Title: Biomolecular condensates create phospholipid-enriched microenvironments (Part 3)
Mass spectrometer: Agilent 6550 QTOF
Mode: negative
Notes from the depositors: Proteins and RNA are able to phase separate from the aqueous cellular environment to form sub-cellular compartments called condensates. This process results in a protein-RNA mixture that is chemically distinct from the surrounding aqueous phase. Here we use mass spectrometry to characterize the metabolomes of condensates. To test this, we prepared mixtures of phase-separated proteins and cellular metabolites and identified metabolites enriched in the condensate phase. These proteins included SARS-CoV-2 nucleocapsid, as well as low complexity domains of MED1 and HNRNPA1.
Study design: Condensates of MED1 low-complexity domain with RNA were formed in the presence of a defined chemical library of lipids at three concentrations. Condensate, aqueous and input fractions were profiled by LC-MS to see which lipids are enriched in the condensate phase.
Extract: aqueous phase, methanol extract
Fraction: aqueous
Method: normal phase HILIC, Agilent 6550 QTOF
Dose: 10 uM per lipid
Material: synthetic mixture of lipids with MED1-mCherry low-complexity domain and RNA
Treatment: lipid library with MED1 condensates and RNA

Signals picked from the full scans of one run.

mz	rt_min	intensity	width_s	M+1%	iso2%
387.083	26.28	9.8e3	56	-	-
226.993	26.32	2.2e4	112	-	-
153.002	26.32	1.0e4	14	-	-
92.996	26.32	9.7e3	9	-	-
330.044	26.32	8.4e3	6	-	-
161.936	26.33	1.2e4	69	-	-
309.170	26.35	1.5e4	163	-	-
351.037	26.35	1.3e4	28	-	-
153.015	26.35	1.1e4	11	-	-
179.011	26.35	1.1e4	8	-	-
348.057	26.37	8.7e3	8	-	-
87.008	26.42	1.1e4	68	-	-
139.999	26.42	1.1e4	71	-	-
289.267	26.45	1.1e4	7	-	-
921.231	26.45	9.6e3	4	-	-
179.011	26.45	9.4e3	6	-	-
358.999	26.50	1.4e4	107	-	-
146.013	26.50	1.2e4	72	-	-
185.155	26.52	1.4e4	141	-	-
973.149	26.53	9.1e3	72	-	-
120.035	26.57	1.6e4	149	-	-
132.014	26.57	1.3e4	89	-	-
113.989	26.57	1.1e4	86	-	-
353.031	26.58	1.1e4	13	-	-
199.170	26.60	1.5e4	176	-	-
287.029	26.60	9.6e3	5	-	-
157.089	26.61	1.0e4	16	-	-
171.068	26.61	1.0e4	10	-	-
87.008	26.63	1.1e4	9	-	-
153.011	26.68	1.1e4	20	-	-
129.056	26.70	1.2e4	91	-	-
407.089	26.70	1.1e4	54	-	-
406.094	26.71	1.2e4	84	-	-
72.993	26.73	1.2e4	88	-	-
973.144	26.73	9.7e3	6	-	-
213.186	26.75	1.1e4	104	-	-
227.201	26.76	1.4e4	128	-	-
203.946	26.76	1.2e4	109	-	-
159.066	26.78	1.3e4	102	-	-
188.026	26.78	1.1e4	7	-	-
254.997	26.83	1.2e4	33	-	-
419.109	26.86	1.5e4	138	-	-
230.988	26.86	1.3e4	110	-	-
942.211	26.90	1.6e4	166	-	-
628.139	26.91	1.4e4	111	-	-
351.039	26.93	1.2e4	8	-	-
159.066	26.98	1.1e4	7	-	-
376.987	27.00	1.2e4	124	-	-
406.025	27.01	1.3e4	127	-	-
254.994	27.03	1.1e4	6	-	-
431.090	27.06	1.3e4	4	-	-
290.034	27.21	1.2e4	34	-	-
231.050	27.26	1.2e4	21	-	-
158.940	27.36	1.2e4	11	-	-
376.022	27.38	1.6e4	194	-	-
351.042	27.39	1.2e4	18	-	-
431.090	27.39	1.2e4	18	-	-
289.258	27.41	1.5e4	10	-	-
1255.280	27.51	1.3e4	114	-	-
192.992	27.52	1.5e4	168	-	-
358.998	27.52	1.3e4	9	-	-
227.201	27.52	1.3e4	12	-	-
406.025	27.57	1.3e4	12	-	-
406.094	27.61	1.3e4	22	-	-
185.155	27.67	1.3e4	16	-	-
266.019	27.72	1.3e4	9	-	-
175.072	27.77	1.6e4	154	-	-
393.010	27.89	1.5e4	46	-	-
163.040	27.89	1.3e4	7	-	-
177.000	28.00	1.8e4	182	-	-
147.008	28.02	1.4e4	10	-	-
171.102	28.12	1.6e4	184	-	-
147.008	28.35	1.4e4	18	-	-
88.988	28.37	1.8e4	174	-	-
239.033	28.38	2.1e4	20	-	-
192.992	28.48	1.6e4	20	-	-
651.103	28.48	1.5e4	186	-	-
393.010	28.50	1.6e4	12	-	-
175.073	28.57	1.6e4	44	-	-
942.211	28.66	1.4e4	10	-	-
289.270	28.68	1.9e4	18	-	-
651.102	28.81	1.6e4	10	-	-
